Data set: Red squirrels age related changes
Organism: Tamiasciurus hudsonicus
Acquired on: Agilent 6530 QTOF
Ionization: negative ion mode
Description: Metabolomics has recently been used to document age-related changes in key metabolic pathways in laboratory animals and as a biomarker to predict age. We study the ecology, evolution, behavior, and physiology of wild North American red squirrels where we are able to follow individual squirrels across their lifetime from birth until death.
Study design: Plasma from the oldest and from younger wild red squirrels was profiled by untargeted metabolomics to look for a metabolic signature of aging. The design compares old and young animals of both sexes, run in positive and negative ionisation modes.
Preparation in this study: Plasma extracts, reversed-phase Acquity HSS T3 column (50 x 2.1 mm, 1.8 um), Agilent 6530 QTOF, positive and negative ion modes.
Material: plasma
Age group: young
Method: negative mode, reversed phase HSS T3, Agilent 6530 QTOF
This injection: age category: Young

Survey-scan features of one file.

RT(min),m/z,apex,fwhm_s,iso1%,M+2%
23.44,365.267,1.3e3,3,-,-
23.45,470.234,3.4e3,3,44,-
23.45,595.375,2.2e3,4,-,-
23.45,132.942,2.1e3,24,-,-
23.45,426.206,1.3e3,3,-,-
23.46,145.926,2.4e3,79,-,-
23.46,456.220,1.8e3,16,-,-
23.46,348.944,1.3e3,13,-,-
23.47,579.392,1.9e3,4,41,-
23.47,148.929,1.6e3,7,-,-
23.48,583.375,3.3e3,2,43,35
23.48,593.407,1.9e3,3,-,-
23.48,705.518,1.6e3,3,42,-
23.48,561.381,1.7e3,4,-,-
23.51,238.932,1.3e3,37,-,-
23.52,477.305,2.3e3,30,-,-
23.52,716.490,1.4e3,4,-,-
23.52,323.294,1.3e3,6,27,-
23.53,524.299,2.5e3,14,35,-
23.54,652.437,2.5e3,3,44,-
23.54,738.523,1.2e3,3,44,-
23.56,102.949,2.9e3,21,-,-
23.56,170.870,1.2e3,18,-,-
23.56,355.321,1.2e3,2,-,-
23.57,758.538,2.3e3,4,49,20
23.57,423.227,2.2e3,36,-,-
23.57,449.313,1.3e3,22,-,-
23.58,748.520,2.5e3,5,48,40
23.58,597.358,2.1e3,3,-,-
23.58,115.955,1.2e3,62,-,-
23.58,433.235,2.7e3,33,-,-
23.58,457.234,2.5e3,31,28,-
23.59,148.931,1.6e3,5,-,-
23.60,846.582,3.2e3,4,47,21
23.60,462.371,1.8e3,3,-,-
23.61,497.340,4.3e3,4,41,50
23.61,134.864,2.6e3,7,-,-
23.61,461.362,1.8e3,5,-,-
23.61,761.544,1.7e3,5,-,-
23.61,462.366,1.6e3,4,-,-
23.61,934.612,1.4e3,4,73,34
23.62,768.539,4.0e3,3,47,52
23.62,751.558,2.7e3,3,48,-
23.62,778.568,2.6e3,3,43,-
23.62,732.561,1.7e3,3,45,-
23.63,321.219,1.2e3,19,-,-
23.63,201.889,1.2e3,23,-,-
23.64,667.470,2.2e3,5,37,44
23.64,677.498,1.5e3,5,-,-
23.64,483.328,1.4e3,34,-,-
23.65,567.384,1.4e3,3,-,-
23.65,489.215,1.4e3,33,-,-
23.67,484.250,7.5e3,3,38,-
23.67,459.227,3.8e3,3,-,-
23.67,449.197,2.2e3,3,-,-
23.67,461.223,1.7e3,3,-,-
23.67,498.230,1.4e3,4,-,-
23.67,482.332,1.3e3,33,-,-
23.67,855.507,1.3e3,5,80,-
23.68,709.506,3.5e3,4,49,52
23.68,787.522,3.1e3,4,58,23
23.68,731.533,1.9e3,3,-,-
23.68,348.953,1.6e3,7,-,-
23.68,777.494,1.6e3,4,-,-
23.68,474.219,1.5e3,3,-,-
23.68,855.515,1.5e3,6,67,-
23.68,164.925,1.9e3,39,-,-
23.69,138.895,2.5e3,36,-,-
23.70,567.353,1.2e3,3,-,-
23.71,596.289,1.9e3,6,35,-
23.71,497.361,1.9e3,2,-,-
23.72,652.457,3.2e3,4,41,-
23.72,148.933,1.7e3,5,-,-
23.73,192.928,3.6e3,39,-,-
23.73,481.330,3.0e3,39,-,-
23.73,844.570,1.5e3,10,-,-
23.73,752.547,6.6e3,4,44,38
23.74,136.894,5.1e3,40,-,-
23.74,134.889,4.0e3,4,-,-
23.74,510.267,2.5e3,3,40,-
23.74,858.523,2.3e3,24,-,-
23.74,184.898,1.4e3,25,-,-
23.76,557.458,6.3e3,4,42,11
23.76,772.559,3.7e3,4,53,19
23.76,764.535,2.2e3,3,-,-
23.76,497.341,1.6e3,3,-,-
23.76,718.507,1.3e3,3,-,-
23.77,735.523,5.6e3,4,49,41
23.77,813.539,5.3e3,4,51,-
23.77,881.525,2.4e3,4,44,-
23.77,803.513,1.8e3,3,58,-
23.77,684.416,1.5e3,9,65,-
23.77,949.517,1.4e3,3,46,-
23.78,180.973,2.1e3,65,-,-
23.78,653.387,1.6e3,4,-,-
23.78,509.346,1.2e3,3,-,-
23.78,822.534,2.4e3,4,73,-
23.78,348.946,2.0e3,16,-,-
23.78,679.513,1.7e3,5,-,-
23.78,906.613,1.6e3,5,67,36
23.79,906.624,1.8e3,5,-,-
23.79,896.585,1.4e3,4,-,-
23.80,595.289,6.5e3,21,-,-
23.80,146.924,3.6e3,40,-,-
23.80,818.554,2.6e3,4,56,-
23.80,102.947,2.5e3,9,-,-
23.80,606.485,1.9e3,3,-,-
23.80,891.525,1.4e3,8,-,-
23.80,775.561,1.3e3,4,-,-
23.81,833.557,3.1e3,2,55,23
23.81,755.546,2.9e3,4,53,51
23.81,669.487,2.8e3,4,50,36
23.81,182.900,2.1e3,36,-,-
23.81,194.925,1.9e3,30,-,-
23.81,798.530,1.8e3,6,54,-
23.81,901.548,1.6e3,4,40,-
23.81,130.878,1.2e3,22,-,-
23.82,750.529,2.8e3,3,54,51
23.83,760.559,2.2e3,4,52,-
23.83,596.293,2.2e3,23,-,-
23.83,611.408,2.0e3,4,45,57
23.83,148.930,1.7e3,14,-,-
23.83,316.927,1.2e3,5,-,-
23.84,620.293,2.8e3,22,-,-
23.84,255.232,2.3e3,40,-,-
23.84,543.383,1.5e3,3,-,-
23.84,325.309,1.3e3,5,-,-
23.87,801.538,7.4e3,4,45,19
23.87,723.521,7.3e3,4,45,41
23.87,869.526,3.0e3,4,59,-
23.87,763.562,2.9e3,3,56,-
23.87,791.508,2.5e3,4,45,50
23.87,859.510,2.1e3,4,37,-
23.87,937.514,1.6e3,4,69,-
23.87,931.508,1.2e3,3,-,-
23.88,134.893,3.7e3,19,-,-
23.88,363.326,1.6e3,3,-,-
23.89,446.377,7.4e3,4,32,-
23.89,607.424,4.3e3,4,-,-
23.89,675.411,1.9e3,5,46,-
23.90,984.518,1.3e3,8,53,-
23.91,916.532,2.5e3,9,74,27
23.91,165.896,2.2e3,14,-,-
23.91,164.921,2.0e3,4,-,-
23.92,119.908,5.6e3,14,11,36
23.92,576.475,2.8e3,3,47,42
23.92,132.942,2.0e3,7,-,-
23.92,838.519,1.9e3,9,56,-
23.92,586.502,1.9e3,3,-,-
23.92,110.976,1.8e3,6,-,-
23.92,606.488,1.6e3,4,-,-
23.93,293.179,3.7e3,45,19,-
23.93,669.488,1.7e3,4,-,-
23.93,760.497,1.7e3,3,68,-
23.93,477.308,1.7e3,10,-,-
23.93,159.946,1.5e3,15,-,-
23.93,162.839,5.1e3,5,-,-
23.93,170.871,2.1e3,5,-,-
23.93,172.868,2.0e3,6,-,-
23.93,201.889,1.8e3,10,-,-
23.93,242.943,1.8e3,52,-,-
23.93,215.032,1.5e3,6,-,-
23.93,159.947,1.5e3,39,-,-
23.93,487.305,1.4e3,44,-,-
23.93,101.024,1.2e3,31,-,-
23.94,164.837,2.0e3,5,-,-
23.94,574.462,1.2e3,3,-,-
23.94,667.473,1.2e3,4,-,-
23.95,163.898,7.1e3,12,-,-
23.95,160.842,5.7e3,5,-,-
23.95,205.840,3.0e3,10,-,-
23.95,207.836,2.8e3,10,-,-
23.95,544.451,2.4e3,3,28,41
23.95,764.509,2.0e3,4,-,-
23.95,203.886,1.5e3,6,-,-
23.95,316.928,1.5e3,5,-,-
23.95,215.871,1.2e3,5,-,-
23.96,774.531,6.2e3,5,47,-
23.96,565.369,2.7e3,4,45,45
23.96,352.918,2.1e3,32,-,-
23.96,842.518,1.8e3,6,49,-
23.97,174.956,5.2e3,87,-,-
23.98,134.865,2.6e3,42,-,-
23.98,153.868,1.8e3,20,-,-
23.99,348.951,2.3e3,18,-,-
23.99,776.544,1.8e3,4,43,-
23.99,786.568,1.5e3,4,45,-
23.99,351.327,4.0e3,3,-,-
23.99,207.923,2.9e3,8,-,-
23.99,524.284,1.4e3,5,47,-
24.00,759.565,2.0e3,5,-,-
24.00,148.928,1.9e3,5,-,-
24.00,255.233,1.5e3,25,-,-
24.01,203.972,2.5e3,11,-,-
24.01,184.900,1.2e3,5,-,-
24.01,132.939,1.2e3,5,-,-
24.02,814.520,3.1e3,5,-,-
24.02,255.232,1.7e3,7,-,-
24.02,960.517,1.4e3,9,70,31
24.03,283.265,2.4e3,6,21,-
24.03,221.904,1.5e3,8,-,-
24.03,164.924,1.5e3,9,-,-
24.03,338.908,1.3e3,7,-,-
24.04,231.931,4.1e3,61,-,-
24.04,348.947,3.1e3,4,-,-
24.04,456.218,2.0e3,6,-,-
24.04,383.353,1.8e3,3,-,-
24.04,362.946,4.7e3,25,34,-
24.04,376.927,1.5e3,21,40,-
24.04,762.526,1.3e3,2,-,-
24.05,173.958,6.0e3,54,-,-
24.05,858.513,4.0e3,5,59,36
24.05,936.519,3.9e3,3,45,22
24.05,898.560,2.5e3,3,55,29
24.05,926.493,1.9e3,3,-,-
24.05,428.187,1.9e3,8,41,13
24.06,854.556,3.5e3,4,51,19
24.06,930.512,1.3e3,3,76,43
24.07,951.524,1.7e3,6,-,-
24.08,883.539,5.4e3,7,51,-
24.08,712.493,2.6e3,4,48,-
24.08,945.510,1.4e3,8,66,32
24.09,805.527,4.3e3,7,-,-
24.09,580.494,2.6e3,4,35,-
24.09,877.528,2.6e3,6,62,-
24.09,836.542,1.6e3,5,57,-
24.09,820.564,1.5e3,5,62,26
24.09,835.526,1.7e3,7,-,-
24.09,148.932,1.3e3,5,-,-
24.09,766.533,1.2e3,4,51,50
24.10,720.518,4.1e3,3,47,-
24.10,857.520,3.3e3,41,-,-
24.10,507.274,2.7e3,13,28,-
24.10,687.544,2.0e3,4,53,-
24.10,807.528,1.9e3,6,52,-
24.10,895.503,1.3e3,5,49,62
24.11,681.531,2.9e3,5,39,18
24.11,610.504,2.2e3,4,38,-
24.11,773.535,1.3e3,6,-,-
24.12,786.508,4.5e3,4,54,-
24.12,653.584,3.6e3,3,45,-
24.13,736.494,6.2e3,4,-,-
24.13,814.519,5.8e3,4,-,-
24.13,744.504,5.0e3,3,49,-
24.13,643.555,2.0e3,5,-,-
24.13,873.512,1.9e3,7,-,-
24.13,864.544,1.8e3,7,54,42
24.13,645.555,1.2e3,3,-,-
24.14,892.531,7.0e3,4,50,-
24.14,960.518,2.3e3,4,49,-
24.14,882.507,1.6e3,4,-,-
24.14,942.545,1.4e3,6,-,-
24.14,134.891,1.5e3,5,-,-
24.15,590.492,6.8e3,3,39,45
24.15,812.542,3.7e3,4,59,-
24.15,136.894,1.6e3,15,-,-
24.15,121.904,1.4e3,4,-,-
24.15,422.230,1.3e3,8,-,-
24.16,348.946,2.2e3,5,-,-
24.17,986.534,3.1e3,3,65,-
24.17,908.519,2.6e3,3,49,53
24.17,751.535,2.4e3,4,-,-
24.18,856.533,2.0e3,5,-,-
24.18,980.517,1.5e3,3,-,-
24.18,102.946,1.3e3,4,-,-
24.19,598.504,2.1e3,4,48,-
24.19,830.499,1.9e3,3,57,-
24.19,778.518,1.7e3,4,48,-
24.19,856.538,1.6e3,5,-,-
24.19,159.946,1.4e3,15,-,-
24.19,595.379,1.3e3,5,43,-
24.20,558.467,2.1e3,4,49,45
24.20,682.598,2.1e3,4,-,-
24.20,512.279,2.0e3,4,42,-
24.20,407.315,2.0e3,5,-,-
24.20,102.950,1.3e3,4,-,-
24.21,407.313,2.8e3,4,-,-
24.21,468.253,2.8e3,3,-,-
24.22,982.747,3.0e3,6,66,24
24.23,806.497,3.3e3,4,48,-
24.24,956.517,1.9e3,8,62,-
24.24,722.666,2.4e3,15,48,-
24.24,787.537,1.8e3,3,-,-
24.24,842.547,1.6e3,5,-,-
24.25,884.519,3.4e3,8,-,-
24.25,952.507,2.0e3,8,-,-
24.25,765.544,1.3e3,3,-,-
24.26,962.535,4.5e3,8,59,23
24.26,841.557,2.7e3,4,-,-
24.26,953.524,1.3e3,8,-,-
24.28,134.890,1.6e3,4,-,-
24.28,428.187,1.5e3,8,-,-
24.28,376.927,1.3e3,17,-,-
24.28,121.905,1.3e3,6,-,-
24.29,538.297,4.3e3,4,50,16
24.29,362.946,4.3e3,10,35,-
24.29,119.908,3.4e3,6,-,-
24.29,165.894,1.7e3,7,-,-
24.29,164.924,1.2e3,8,-,-
24.29,766.519,6.4e3,3,47,43
24.29,838.556,2.5e3,5,59,-
24.29,913.522,1.6e3,4,-,-
24.29,712.641,1.5e3,4,44,46
24.29,974.496,1.2e3,9,-,-
24.30,844.533,7.9e3,4,49,15
24.30,163.898,4.8e3,6,-,-
24.30,834.523,4.0e3,32,44,-
24.30,487.305,1.5e3,10,29,38
24.30,456.219,1.5e3,6,-,-
24.30,207.925,1.4e3,8,-,-
24.30,242.944,1.3e3,17,-,-
24.30,906.521,1.2e3,5,51,-
24.31,698.912,2.1e3,17,-,-
24.31,207.923,1.4e3,6,-,-
24.31,807.528,1.3e3,4,-,-
24.31,180.973,1.3e3,15,-,-
24.32,814.560,6.8e3,5,52,-
24.32,882.545,1.5e3,4,64,-
24.33,739.540,4.9e3,4,50,34
24.33,976.503,1.4e3,7,-,-
24.34,980.512,2.0e3,8,55,-
24.34,835.533,1.2e3,12,-,-
24.35,986.534,3.7e3,5,65,27
24.36,830.506,4.5e3,3,50,19
24.36,908.520,2.9e3,5,61,55
24.36,171.946,1.5e3,32,-,-
24.37,751.556,2.6e3,2,48,40
24.37,770.516,2.6e3,7,-,-
24.37,348.950,1.5e3,6,-,-
24.38,920.557,3.5e3,6,38,-
24.38,788.511,2.2e3,3,55,-
24.39,838.561,2.7e3,4,-,-
24.39,962.535,2.8e3,3,54,20
24.39,771.518,1.6e3,8,-,-
24.39,624.521,1.5e3,3,-,-
24.40,884.519,2.1e3,4,-,-
24.40,956.517,1.5e3,4,51,-
24.40,148.929,1.2e3,12,-,-
24.41,912.506,1.2e3,5,-,-
24.42,750.514,2.1e3,2,-,-
24.43,806.503,2.6e3,3,-,-
24.44,614.537,1.6e3,4,-,-
24.44,886.439,1.9e3,2,-,-
24.44,776.535,1.7e3,9,-,-
24.46,734.514,2.8e3,3,49,28
24.47,684.497,2.0e3,4,51,-
24.47,775.543,1.8e3,5,-,-
24.49,696.612,1.9e3,4,51,-
24.49,796.534,1.4e3,7,-,-
24.49,696.499,4.3e3,4,44,-
24.49,782.503,2.1e3,4,56,-
24.50,888.514,1.9e3,6,57,-
24.50,866.548,1.3e3,8,52,-
24.51,856.516,1.5e3,3,-,-
24.51,932.521,1.4e3,4,45,27
24.52,788.974,2.5e3,13,31,-
24.52,860.524,2.0e3,6,-,-
24.53,938.529,2.5e3,4,48,-
24.53,362.948,1.6e3,5,-,-
24.53,787.593,1.4e3,3,-,-
24.53,171.946,1.2e3,12,-,-
24.54,173.926,6.5e3,28,-,-
24.54,173.958,4.2e3,4,-,-
24.54,910.533,1.5e3,4,64,-
24.54,159.946,1.3e3,12,-,-
24.54,164.926,1.2e3,7,-,-
24.54,836.571,1.2e3,10,71,39
24.54,353.343,2.7e3,4,21,-
24.54,988.550,1.5e3,4,47,-
24.54,147.926,1.4e3,11,-,-
24.54,203.972,1.3e3,5,-,-
24.54,102.949,1.1e3,5,-,-
24.56,832.515,4.5e3,3,-,-
24.57,791.560,3.1e3,5,-,-
24.57,888.547,1.3e3,4,-,-
24.59,734.513,3.4e3,5,-,-
24.59,702.510,1.8e3,4,54,-
24.59,672.498,1.7e3,4,54,-
24.62,914.516,1.8e3,6,-,-
24.64,964.553,2.2e3,5,58,27
24.64,958.537,1.6e3,7,-,-
24.66,865.579,2.5e3,5,43,-
24.67,526.277,3.2e3,2,-,-
24.68,598.497,4.2e3,4,50,35
24.68,192.928,3.3e3,5,-,-
24.68,473.400,3.0e3,3,33,-
24.68,915.523,1.6e3,8,-,-
24.68,705.552,1.3e3,7,61,-
24.69,814.535,7.6e3,4,47,-
24.69,101.935,5.8e3,7,-,-
24.69,788.534,4.2e3,4,-,-
24.69,595.458,3.4e3,3,-,-
24.69,421.227,3.3e3,8,-,-
24.69,98.939,2.9e3,7,-,-
24.69,128.950,2.9e3,7,-,-
24.69,562.296,2.8e3,6,42,-
24.69,132.868,2.6e3,17,-,-
24.69,512.281,2.6e3,6,-,-
24.69,488.281,2.4e3,5,-,-
24.69,850.563,2.4e3,5,-,-
